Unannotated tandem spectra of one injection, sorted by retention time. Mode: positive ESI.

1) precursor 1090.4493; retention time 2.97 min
100.1126:0.72
101.1122:0.12
219.1486:0.08
365.0705:0.08
389.1865:0.09
393.0678:0.11
563.1338:0.09
608.1920:0.10
635.3210:0.12
636.3250:0.11
697.2463:0.09
698.2356:0.10
844.3048:0.09
1090.4473:1.00

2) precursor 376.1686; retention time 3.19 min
107.0820:0.06
155.1029:0.08
206.1067:0.08
217.0833:0.07
226.0943:0.09
230.0856:0.07
242.0945:0.05
243.1064:0.08
244.1116:1.00
245.1104:0.13
359.1598:0.09
360.1698:0.12
373.0712:0.08
376.1653:0.38

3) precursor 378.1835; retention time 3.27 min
152.0760:0.05
154.0656:0.05
167.0714:0.08
218.1069:0.04
241.9366:0.05
243.1039:0.04
244.1113:1.00
245.1124:0.19
246.1126:0.04
358.1572:0.04
360.1726:0.45
361.1775:0.10
362.1810:0.06
378.1837:0.39

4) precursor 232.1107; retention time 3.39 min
127.0530:0.06
128.0589:0.04
152.0576:0.05
153.0649:0.05
154.0640:0.10
165.0756:0.05
172.0772:0.06
199.0224:0.05
204.0944:0.06
215.0910:0.04
229.0807:0.06
230.0958:0.05
232.1109:1.00

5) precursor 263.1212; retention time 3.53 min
94.0181:0.08
101.0099:0.08
105.0709:0.08
106.0161:0.08
110.0125:0.08
115.0057:0.09
118.0301:0.10
131.0022:0.13
156.0359:0.24
159.1180:0.08
167.0236:0.29
199.1598:0.08
201.0077:0.09
263.1205:1.00

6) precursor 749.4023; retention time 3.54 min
263.1237:0.44
264.1203:0.11
307.2253:0.11
425.2208:0.07
425.7348:0.10
445.1082:0.06
453.4787:0.07
469.2148:0.07
506.2621:1.00
506.7622:0.58
507.1919:0.07
507.2659:0.15
525.2328:0.11
749.4097:0.12

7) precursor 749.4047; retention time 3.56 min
263.1224:0.92
265.1212:0.08
293.0575:0.09
307.2269:0.11
381.7021:0.08
425.2332:0.12
505.7829:0.12
506.2609:1.00
506.7648:0.81
507.2677:0.55
507.7693:0.17
525.2280:0.18
526.2401:0.10
749.4056:0.13

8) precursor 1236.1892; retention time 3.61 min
425.2369:0.06
506.2621:1.00
506.7667:0.78
507.2665:0.20
507.7691:0.12
508.7663:0.06
748.8790:0.05
749.4012:0.22
749.9064:0.18
750.4119:0.11
750.9096:0.05
992.5422:0.05
993.0472:0.09
993.5507:0.06

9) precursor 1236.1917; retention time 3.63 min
506.2630:1.00
506.7650:0.47
507.2661:0.19
507.7680:0.09
508.2642:0.04
508.7626:0.04
749.4005:0.23
749.9087:0.18
750.4030:0.07
750.9058:0.04
992.5366:0.05
993.0560:0.05
993.5577:0.04
994.0314:0.03

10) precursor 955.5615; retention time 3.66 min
111.0446:0.12
117.0758:0.06
127.0397:0.07
146.0572:0.07
153.0560:0.09
173.1305:0.07
215.1772:0.07
233.1746:0.07
307.2246:0.44
308.2287:0.16
469.2769:1.00
470.2816:0.36
471.2867:0.11
509.2676:0.08

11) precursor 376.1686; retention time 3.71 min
131.0474:0.06
143.0819:0.07
161.0062:0.06
202.9777:0.06
207.0495:0.07
243.0997:0.12
244.0748:0.05
244.1105:1.00
245.1143:0.31
264.1311:0.06
294.1209:0.07
359.1627:0.05
360.1660:0.06
376.1671:0.56

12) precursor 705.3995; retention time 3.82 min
177.0884:0.88
207.0967:1.00
208.1020:0.15
237.1469:0.06
253.1388:0.10
283.1495:0.85
284.1511:0.10
301.1552:0.11
329.1931:0.12
359.2024:0.45
377.2142:0.24
586.7139:0.06
673.3741:0.29
674.3791:0.08

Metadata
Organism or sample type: Alcyonacea (coral)
Acquired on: maXis 4G
Preparation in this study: Extracts analysed on a maXis 4G Q-TOF mass spectrometer.
Sample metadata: material: coral extract; method: maXis 4G, LC-MS/MS
Title: SIO coral
MassIVE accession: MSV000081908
